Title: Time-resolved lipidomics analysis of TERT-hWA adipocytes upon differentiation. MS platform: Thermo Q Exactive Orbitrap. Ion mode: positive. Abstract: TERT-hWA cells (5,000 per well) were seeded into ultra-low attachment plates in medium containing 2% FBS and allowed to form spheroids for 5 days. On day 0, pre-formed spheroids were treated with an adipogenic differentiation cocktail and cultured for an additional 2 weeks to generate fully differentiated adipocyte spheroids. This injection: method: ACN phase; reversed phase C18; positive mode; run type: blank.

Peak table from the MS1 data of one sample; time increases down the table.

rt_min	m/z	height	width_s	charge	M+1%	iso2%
3.16	466.3749	7.1e4	21	-	-	-
3.16	356.9098	5.9e4	388	-	-	-
3.16	418.2592	3.6e4	27	-	-	-
3.16	401.2325	2.9e4	13	-	-	-
3.16	560.8726	2.3e4	61	-	-	-
3.20	294.8660	7.0e4	216	-	-	-
3.20	578.3489	2.8e4	11	-	-	-
3.20	297.2792	2.0e4	19	-	-	-
3.20	634.8026	2.0e4	35	-	-	-
3.25	320.2799	1.1e5	13	-	-	-
3.25	311.2561	1.1e5	88	-	-	-
3.25	480.1581	1.0e5	27	1	45	-
3.25	348.3112	9.3e4	13	-	-	-
3.25	530.3698	7.9e4	11	-	-	-
3.25	463.1315	7.4e4	27	-	-	-
3.25	329.2453	5.1e4	13	-	-	-
3.25	298.3472	3.7e4	195	-	-	-
3.25	285.0639	3.1e4	149	-	-	-
3.25	566.8149	2.7e4	144	-	-	-
3.25	540.4127	2.6e4	19	-	-	-
3.25	296.8629	2.1e4	46	-	-	-
3.29	378.3582	1.4e5	179	-	-	-
3.29	415.3900	6.6e4	29	-	-	-
3.29	313.3662	3.4e4	181	-	-	-
3.29	485.1134	2.7e4	19	-	-	-
3.29	432.8380	2.2e4	51	-	-	-
3.34	456.3328	1.0e5	13	-	-	-
3.34	422.3483	9.7e4	13	-	-	-
3.34	365.3461	9.3e4	19	-	-	-
3.34	429.2619	7.7e4	149	-	-	-
3.34	341.2669	4.6e4	13	-	-	-
3.34	262.1781	4.4e4	19	-	-	-
3.34	498.8279	3.6e4	230	-	-	-
3.34	496.3407	3.3e4	19	-	-	-
3.34	313.2366	2.2e4	27	-	-	-
3.34	484.4131	2.1e4	16	-	-	-
3.34	392.3137	2.0e4	21	-	-	-
3.38	529.4002	6.1e4	22	-	-	-
3.38	432.3692	4.8e4	24	-	-	-
3.38	409.2931	3.9e4	16	-	-	-
3.38	390.2763	3.7e4	11	-	-	-
3.38	550.8441	2.7e4	56	-	-	-
3.38	323.1904	2.2e4	83	-	-	-
3.43	356.3163	3.4e4	147	-	-	-
3.43	379.3615	3.3e4	152	-	-	-
3.43	453.3414	3.0e4	123	-	-	-
3.43	401.4111	2.6e4	90	-	-	-
3.43	292.2124	2.2e4	35	-	-	-
3.43	392.2656	2.1e4	48	-	-	-
3.43	284.2224	1.9e4	51	-	-	-
3.43	283.1757	1.9e4	27	-	-	-
3.47	304.8947	1.2e5	262	-	-	-
3.47	412.3064	9.0e4	13	-	-	-
3.47	342.3370	2.4e4	61	-	-	-
3.52	420.3326	1.3e5	11	-	-	-
3.52	378.3219	1.0e5	16	-	-	-
3.52	372.8822	6.9e4	246	-	-	-
3.52	381.2039	6.7e4	11	-	-	-
3.52	448.3643	6.3e4	8	-	-	-
3.52	500.3954	5.7e4	11	-	-	-
3.52	466.4110	4.2e4	72	-	-	-
3.52	440.3379	3.4e4	19	-	-	-
3.52	371.1017	3.1e4	29	-	-	-
3.52	254.2483	2.1e4	16	-	-	-
3.52	440.3863	2.1e4	13	-	-	-
3.56	329.3612	3.3e4	139	-	-	-
3.56	447.3483	2.4e4	32	-	-	-
3.56	375.8448	2.2e4	24	-	-	-
3.56	537.1672	2.1e4	27	-	-	-
3.61	535.3066	8.7e4	16	-	-	-
3.61	517.2955	5.2e4	16	-	-	-
3.61	320.2437	2.2e4	53	-	-	-
3.65	275.2375	2.8e4	101	-	-	-
3.65	346.2955	2.3e4	19	-	-	-
3.65	436.3638	2.2e4	27	-	-	-
3.70	456.3690	9.7e4	13	-	-	-
3.70	368.2800	6.8e4	16	-	-	-
3.70	380.2797	6.6e4	72	-	-	-
3.70	335.2216	6.0e4	101	-	-	-
3.70	396.3116	3.5e4	13	-	-	-
3.70	457.2337	3.0e4	75	-	-	-
3.70	357.2039	2.8e4	24	-	-	-
3.70	364.1756	2.4e4	24	-	-	-
3.70	325.1626	1.9e4	19	-	-	-
3.70	287.1546	1.9e4	21	-	-	-
3.74	395.3566	1.2e5	88	-	-	-
3.74	422.3847	8.6e4	147	-	-	-
3.74	683.3678	3.4e4	91	-	-	-
3.74	482.8560	2.9e4	176	-	-	-
3.78	334.2953	6.0e4	16	-	-	-
3.78	760.5791	5.4e4	13	-	-	-
3.78	272.9450	2.3e4	64	-	-	-
3.78	385.8733	2.1e4	24	-	-	-
3.78	408.2600	2.1e4	21	-	-	-
3.78	674.7756	1.9e4	11	-	-	-
3.83	456.2306	9.0e4	144	-	-	-
3.83	342.3735	8.9e4	19	-	-	-
3.83	358.2954	2.1e4	11	-	-	-
3.83	423.2924	2.0e4	19	-	-	-
3.87	716.5530	8.7e4	13	-	-	-
3.87	682.3643	8.2e4	99	-	-	-
3.87	276.1811	2.3e4	27	-	-	-
3.87	297.2792	2.1e4	48	-	-	-
3.92	654.3330	6.4e4	91	1	40	-
3.92	357.2429	4.4e4	27	-	-	-
3.92	524.3755	3.5e4	11	-	-	-
3.92	462.1474	3.1e4	168	-	-	-
3.92	280.2486	2.4e4	53	-	-	-
3.92	295.1519	2.3e4	29	-	-	-
3.96	412.3425	1.1e5	13	-	-	-
3.96	508.8575	4.8e4	359	-	-	-
3.96	393.2865	2.5e4	51	-	-	-
3.96	253.1422	2.2e4	21	-	-	-
4.01	311.2948	2.5e4	48	-	-	-
4.01	392.7962	2.3e4	29	-	-	-
4.01	266.1392	2.2e4	67	-	-	-
4.01	329.1578	2.2e4	45	-	-	-
4.05	373.2381	9.0e4	11	-	-	-
4.05	733.5195	4.3e4	11	-	-	-
4.09	414.2919	6.9e4	16	-	-	-
4.09	711.5062	6.5e4	11	2	114	-
4.09	424.8977	4.7e4	444	-	-	-
4.09	440.3166	4.6e4	11	-	-	-
4.09	403.3527	4.4e4	11	-	-	-
4.09	454.3306	3.6e4	13	-	-	-
4.09	335.2559	3.4e4	69	-	-	-
4.09	336.2384	2.4e4	139	-	-	-
4.09	389.2690	2.4e4	56	-	-	-
4.09	285.1312	2.1e4	40	-	-	-
4.09	359.8591	2.1e4	42	-	-	-
4.09	405.2641	2.0e4	24	-	-	-
4.14	689.4933	8.1e4	13	2	104	-
4.14	423.2913	2.7e4	19	-	-	-
4.14	301.2936	2.5e4	21	-	-	-
4.14	560.8730	2.4e4	13	-	-	-
4.14	328.2485	2.4e4	56	-	-	-
4.18	667.4800	1.2e5	11	2	73	-
4.18	378.3349	2.9e4	106	-	-	-
4.18	352.2336	2.6e4	163	-	-	-
4.23	430.2353	8.7e4	16	-	-	-
4.23	336.3263	7.4e4	19	-	-	-
4.23	440.8698	6.3e4	407	-	-	-
4.23	405.1832	5.9e4	13	-	-	-
4.23	400.2337	2.4e4	32	-	-	-
4.23	327.1419	2.3e4	29	-	-	-
4.27	476.7693	2.4e4	120	-	-	-
4.27	634.8032	2.3e4	32	-	-	-
4.32	546.3440	1.2e5	8	-	-	-
4.32	356.3528	5.0e4	195	-	-	-
4.32	371.1017	4.0e4	64	-	-	-
4.36	358.3320	6.6e4	136	-	-	-
4.36	323.1904	2.7e4	82	-	-	-
4.40	341.1578	2.3e4	21	-	-	-
4.45	256.2639	1.3e5	51	1	16	-
4.45	622.4115	8.4e4	16	1	45	-
4.45	587.3742	7.9e4	19	1	42	-
4.45	605.3848	7.3e4	19	-	-	-
4.45	650.4413	3.6e4	40	-	-	-
4.45	420.2599	2.7e4	90	-	-	-
4.45	404.2653	2.5e4	69	-	-	-
4.49	530.3854	1.3e5	11	-	-	-
4.49	485.3269	9.9e4	11	-	-	-
4.49	441.3004	4.9e4	21	-	-	-
4.49	314.2328	2.7e4	29	-	-	-
4.49	370.3687	2.4e4	50	-	-	-
4.49	372.3478	2.4e4	77	-	-	-
4.54	282.2796	8.5e4	16	-	-	-
4.54	391.3420	7.4e4	16	-	-	-
4.54	308.2946	5.6e4	21	-	-	-
4.54	355.2273	4.7e4	16	-	-	-
4.62	425.3059	6.8e4	11	-	-	-
4.67	347.3160	8.4e4	16	-	-	-
4.67	486.7979	3.9e4	246	-	-	-
4.67	349.2376	3.3e4	53	-	-	-
4.67	326.2542	2.1e4	16	-	-	-
4.71	469.3619	1.2e5	16	2	63	-
4.71	385.2354	8.6e4	137	-	-	-
4.71	271.2271	4.2e4	35	-	-	-
4.71	385.3512	4.0e4	93	-	-	-
4.71	252.1812	3.1e4	237	-	-	-
4.71	283.2261	2.6e4	32	-	-	-
4.71	257.0998	2.5e4	21	-	-	-
4.76	492.8850	4.2e4	171	-	-	-
4.76	311.2946	2.6e4	32	-	-	-
4.76	740.7653	2.4e4	29	-	-	-
4.80	447.3487	8.9e4	16	-	-	-
4.80	325.2716	7.7e4	19	-	-	-
4.80	876.6631	5.7e4	11	-	-	-
4.80	300.1809	3.5e4	221	-	-	-
4.80	388.2548	2.9e4	101	-	-	-
4.85	832.6363	6.8e4	16	-	-	-
4.85	450.3798	3.9e4	107	-	-	-
4.85	332.2435	3.0e4	27	-	-	-
4.85	681.9966	3.0e4	19	-	-	-
4.89	548.3943	6.7e4	16	-	-	-
4.89	928.5059	3.4e4	30	-	-	-
4.89	576.8451	3.1e4	198	-	-	-
4.89	955.4970	2.8e4	19	-	-	-
4.89	294.1915	2.5e4	21	-	-	-
4.94	533.7187	7.3e4	11	-	-	-
4.94	788.6098	6.8e4	13	-	-	-
4.94	488.3744	3.8e4	64	-	-	-
4.94	442.8278	3.3e4	104	-	-	-
4.94	399.1784	3.0e4	32	-	-	-
4.98	770.0493	6.7e4	11	-	-	-
4.98	334.8372	4.2e4	530	-	-	-
4.98	307.8571	3.8e4	275	-	-	-
5.03	744.5838	7.8e4	16	-	-	-
5.03	519.3757	4.2e4	11	-	-	-
5.03	934.5670	3.7e4	19	-	-	-
5.03	563.8216	2.9e4	16	-	-	-
5.07	700.5573	8.5e4	14	-	-	-
5.07	504.3682	6.9e4	11	-	-	-
5.07	798.5902	5.3e4	49	-	-	-
5.07	906.5729	3.7e4	30	-	-	-
5.07	304.1758	3.6e4	190	-	-	-
5.07	251.1644	2.7e4	158	-	-	-
5.07	328.2486	2.5e4	24	-	-	-
5.07	253.1425	2.4e4	24	-	-	-
5.12	911.5287	4.0e4	27	-	-	-
5.12	399.2666	3.9e4	70	-	-	-
5.16	377.2692	7.2e4	72	-	-	-
5.16	334.3112	6.5e4	16	-	-	-
5.16	340.3940	6.4e4	35	-	-	-
5.16	444.3238	6.1e4	62	-	-	-
5.16	927.5030	5.6e4	41	-	-	-
5.16	300.1808	3.3e4	11	-	-	-
5.16	251.1277	3.1e4	200	-	-	-
5.16	265.1799	2.8e4	14	-	-	-
5.16	330.2641	2.8e4	64	-	-	-
5.21	656.5317	8.0e4	14	-	-	-
5.21	362.3632	7.6e4	81	-	-	-
5.21	430.4094	4.8e4	88	-	-	-
5.21	346.8808	3.3e4	22	-	-	-
5.25	473.3822	6.7e4	73	-	-	-
5.25	292.8637	6.0e4	509	-	-	-
5.25	365.2668	3.9e4	64	-	-	-
5.25	479.3856	3.7e4	48	-	-	-
5.30	656.2267	1.1e5	16	1	58	37
5.30	612.5051	9.1e4	11	-	-	-
5.30	473.3223	7.9e4	86	-	-	-
5.30	554.7856	4.5e4	150	-	-	-
5.30	403.3617	2.9e4	35	-	-	-
5.30	378.2127	2.6e4	24	-	-	-
5.34	392.2664	4.2e4	35	-	-	-
5.39	568.4786	7.8e4	13	-	-	-
5.39	406.3523	5.1e4	84	-	-	-
5.39	427.2459	3.2e4	182	-	-	-
5.43	436.3178	9.0e4	73	-	-	-
5.43	484.8011	5.6e4	456	-	-	-
5.43	379.2822	5.3e4	84	-	-	-
5.43	464.3945	4.3e4	32	-	-	-
5.43	276.1809	3.0e4	75	-	-	-
5.43	740.7648	2.8e4	16	-	-	-
5.48	317.3053	1.2e5	102	-	-	-
5.48	328.3211	1.0e5	24	-	-	-
5.48	524.4524	8.3e4	13	-	-	-
5.48	362.3267	5.1e4	86	-	-	-
5.48	470.3644	4.3e4	22	-	-	-
5.48	766.7789	3.5e4	88	-	-	-
5.48	776.8059	3.3e4	30	-	-	-
5.48	557.4458	3.2e4	19	-	-	-
5.48	321.2058	2.9e4	27	-	-	-
5.48	340.9309	2.7e4	30	-	-	-
5.52	357.3002	4.2e4	46	-	-	-
5.52	339.2877	3.8e4	54	-	-	-
5.52	331.2033	3.7e4	16	-	-	-
5.52	688.7634	3.2e4	139	-	-	-
5.52	413.3037	3.1e4	13	-	-	-
5.52	332.2433	3.1e4	65	-	-	-
5.57	495.8338	3.8e4	43	-	-	-
5.57	421.8886	2.6e4	16	-	-	-
5.61	480.4260	1.1e5	14	-	-	-
5.61	332.8402	5.4e4	562	-	-	-
5.61	413.2437	5.4e4	68	-	-	-
5.61	752.7910	4.6e4	78	-	-	-
5.61	329.1573	3.4e4	43	-	-	-
5.66	436.3740	1.2e5	70	-	-	-
5.66	436.3670	8.0e4	19	-	-	-
5.66	449.3382	4.9e4	22	-	-	-
5.66	524.3950	4.8e4	54	-	-	-
5.66	620.7764	4.0e4	421	-	-	-
5.66	374.8396	3.7e4	294	-	-	-
5.66	436.3028	3.7e4	46	-	-	-
5.66	672.5261	3.2e4	43	-	-	-
5.70	413.2380	7.4e4	76	-	-	-
5.70	478.3532	7.0e4	70	-	-	-
5.70	364.2336	4.6e4	330	-	-	-
5.70	391.3187	4.3e4	76	-	-	-
5.70	481.2548	4.2e4	51	-	-	-
5.70	302.2329	3.4e4	227	-	-	-
5.70	334.2950	3.4e4	16	-	-	-
5.75	546.3429	1.3e5	57	-	-	-
5.75	563.3701	1.1e5	54	-	-	-
5.75	436.4000	1.1e5	24	-	-	-
5.75	871.5618	5.9e4	49	-	-	-
5.75	373.0698	4.7e4	541	-	-	-
5.75	819.5172	3.9e4	41	-	-	-
5.75	385.8735	3.6e4	113	-	-	-
5.75	378.3218	3.0e4	24	-	-	-
5.75	408.3325	3.0e4	32	-	-	-
5.79	416.3509	1.3e5	11	-	-	-
5.79	420.3687	1.3e5	59	-	-	-
5.79	391.2636	8.5e4	70	-	-	-
5.79	461.3637	6.1e4	22	-	-	-
5.79	416.2763	6.1e4	51	-	-	-
5.79	261.1487	4.2e4	73	-	-	-
5.79	461.3091	3.7e4	43	-	-	-
5.79	311.2946	3.4e4	14	-	-	-
5.79	330.2279	3.4e4	59	-	-	-
5.79	262.2532	3.0e4	46	-	-	-
5.84	434.3244	1.2e5	11	-	-	-
5.84	301.2375	1.2e5	11	-	-	-
5.84	572.8478	9.2e4	605	-	-	-
5.84	427.2825	6.4e4	54	-	-	-
5.84	350.8223	5.6e4	361	-	-	-
5.84	514.8763	4.7e4	35	-	-	-
5.84	418.8101	4.4e4	458	-	-	-
5.84	507.3693	3.9e4	54	-	-	-
5.84	533.3962	3.2e4	38	-	-	-
5.88	300.2536	4.3e4	102	-	-	-
5.88	316.2485	4.3e4	123	-	-	-
5.93	405.3002	8.7e4	51	-	-	-
5.93	568.3251	6.0e4	51	-	-	-
5.93	606.7877	5.3e4	645	-	-	-
5.93	583.2953	4.4e4	49	-	-	-
5.93	776.8074	3.8e4	70	-	-	-
5.93	506.2102	3.4e4	16	-	-	-
5.93	564.8143	3.4e4	46	-	-	-
5.97	532.3922	1.1e5	49	-	-	-
5.97	592.4038	4.1e4	49	-	-	-
5.97	1103.6219	3.9e4	13	-	-	-
5.97	298.3106	3.3e4	22	-	-	-
5.97	381.3407	2.7e4	22	-	-	-
6.02	546.4078	1.2e5	51	1	36	-
6.02	490.3453	1.2e5	51	1	32	-
6.02	371.1015	5.6e4	65	-	-	-
6.02	872.5651	3.7e4	38	-	-	-
6.02	326.2540	3.1e4	32	-	-	-
6.02	337.2351	3.1e4	62	-	-	-
6.02	334.2954	2.5e4	19	-	-	-
6.06	518.3764	9.6e4	49	-	-	-
6.06	478.4105	7.6e4	56	-	-	-
6.06	674.7751	3.4e4	150	-	-	-
6.06	350.9874	2.9e4	19	-	-	-
6.11	522.3116	7.8e4	51	-	-	-
6.15	955.5704	9.0e4	11	-	-	-
6.15	552.7890	4.7e4	496	-	-	-
6.15	376.3424	4.6e4	51	-	-	-
6.20	364.3576	7.9e4	24	-	-	-
6.24	730.2456	9.6e4	13	1	61	-
6.24	520.3635	4.9e4	46	-	-	-
6.24	504.3218	2.9e4	24	-	-	-
6.24	283.2260	2.5e4	24	-	-	-
6.29	967.5917	1.2e5	19	1	65	-
6.29	990.6678	6.5e4	13	1	69	-
6.29	498.2619	5.9e4	56	-	-	-
6.29	324.3265	4.3e4	19	-	-	-
6.29	278.2693	3.4e4	99	-	-	-
6.29	536.4525	3.1e4	19	-	-	-
6.29	622.7735	2.4e4	13	-	-	-
6.33	702.5379	3.3e4	19	-	-	-
6.38	831.5756	7.3e4	59	1	50	-
6.38	482.3247	4.6e4	35	-	-	-
6.38	336.2021	3.3e4	19	-	-	-
6.38	262.2533	2.8e4	19	-	-	-
6.46	762.8206	3.0e4	56	-	-	-
6.46	400.9033	2.9e4	43	-	-	-
6.51	375.0669	4.3e4	373	-	-	-
6.51	421.8893	3.1e4	27	-	-	-
6.51	280.0970	3.0e4	27	-	-	-
6.55	596.5101	5.2e4	16	-	-	-
6.55	820.7793	3.8e4	35	-	-	-
6.55	563.8216	3.5e4	48	-	-	-
6.55	280.2122	3.2e4	61	-	-	-
6.55	292.2122	2.9e4	29	-	-	-
6.60	470.3638	1.2e5	54	1	31	-
6.60	312.2530	5.1e4	290	-	-	-
6.60	399.3474	3.6e4	30	-	-	-
6.60	385.1841	2.9e4	40	-	-	-
6.64	425.3056	1.1e5	43	1	28	-
6.64	339.1417	3.1e4	67	-	-	-
6.64	320.2435	2.8e4	11	-	-	-
6.64	352.1030	2.8e4	24	-	-	-
6.69	550.3487	9.6e4	8	-	-	-
6.69	552.4839	6.4e4	19	-	-	-
6.69	476.3735	4.4e4	19	-	-	-
6.69	431.3165	3.6e4	19	-	-	-
6.69	307.8571	3.1e4	48	-	-	-
6.69	368.8719	3.0e4	35	-	-	-
6.69	554.7853	2.7e4	35	-	-	-
6.73	271.0330	6.1e4	286	-	-	-
6.73	567.8922	3.9e4	56	-	-	-
6.73	323.1905	2.8e4	35	-	-	-
6.78	964.7856	2.5e4	40	-	-	-
6.82	326.3420	1.2e5	51	-	-	-
6.82	285.1312	3.7e4	180	-	-	-
6.82	358.3322	3.6e4	51	-	-	-
6.82	406.2441	3.3e4	91	-	-	-
6.82	702.5373	2.9e4	14	-	-	-
